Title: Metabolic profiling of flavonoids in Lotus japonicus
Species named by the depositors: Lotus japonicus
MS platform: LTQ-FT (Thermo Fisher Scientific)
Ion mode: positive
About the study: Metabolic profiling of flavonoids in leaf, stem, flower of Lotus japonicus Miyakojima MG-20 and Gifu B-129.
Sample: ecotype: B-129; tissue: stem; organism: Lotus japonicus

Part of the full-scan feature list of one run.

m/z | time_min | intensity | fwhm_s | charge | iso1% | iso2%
577.2211 | 15.68 | 3.7e4 | 7 | 1 | 26 | -
582.1988 | 15.68 | 2.3e4 | 8 | 2 | 43 | -
435.6548 | 15.68 | 2.1e4 | 8 | 2 | 38 | -
712.7705 | 15.68 | 1.6e4 | 6 | 2 | 47 | -
586.1960 | 15.68 | 1.1e4 | 6 | 2 | 46 | -
572.2660 | 15.68 | 8.8e3 | 6 | - | - | -
443.6409 | 15.70 | 1.2e4 | 9 | - | - | -
447.6380 | 15.70 | 8.2e3 | 9 | - | - | -
309.9975 | 15.73 | 1.5e4 | 33 | 1 | 17 | -
235.1803 | 15.73 | 1.1e4 | 13 | - | - | -
249.2059 | 15.75 | 1.1e4 | 6 | - | - | -
271.1878 | 15.77 | 1.1e4 | 19 | 1 | 17 | -
801.2262 | 15.84 | 3.2e4 | 12 | 1 | 33 | -
818.9810 | 15.86 | 3.1e4 | 13 | 1 | 29 | 30
249.2057 | 15.86 | 1.3e4 | 6 | - | - | -
812.9895 | 15.87 | 2.2e4 | 14 | 1 | 32 | -
899.2015 | 15.89 | 1.3e4 | 16 | 1 | 47 | -
249.2058 | 15.91 | 1.1e4 | 7 | 1 | 23 | -
435.6546 | 15.96 | 9.6e3 | 6 | - | - | -
803.2420 | 15.98 | 3.6e4 | 11 | 1 | 30 | 9
577.2211 | 15.98 | 1.8e4 | 8 | 1 | 30 | -
798.2867 | 15.99 | 2.5e4 | 11 | 1 | 33 | -
781.2599 | 16.01 | 1.7e4 | 14 | 1 | 46 | -
308.0004 | 16.01 | 1.4e4 | 11 | - | - | -
348.1285 | 16.03 | 2.1e4 | 5 | - | - | -
271.1877 | 16.03 | 1.0e4 | 13 | 1 | 15 | -
646.1650 | 16.05 | 8.8e3 | 8 | - | - | -
353.0840 | 16.15 | 3.5e4 | 8 | 1 | 19 | -
308.0004 | 16.19 | 1.3e4 | 17 | - | - | -
715.1160 | 16.21 | 2.0e4 | 8 | 1 | 32 | -
723.1103 | 16.21 | 1.4e4 | 8 | 1 | 30 | 51
699.1437 | 16.21 | 1.2e4 | 9 | 1 | 31 | -
1029.2379 | 16.21 | 1.1e4 | 7 | 1 | 45 | -
683.1787 | 16.21 | 1.1e4 | 8 | 1 | 32 | -
271.1877 | 16.23 | 1.3e4 | 19 | - | - | -
464.1735 | 16.24 | 1.1e4 | 17 | 1 | 20 | -
309.9975 | 16.26 | 1.3e4 | 21 | - | - | -
308.0003 | 16.37 | 1.2e4 | 5 | - | - | -
376.0379 | 16.45 | 1.9e4 | 105 | - | - | -
249.2058 | 16.45 | 1.4e4 | 11 | - | - | -
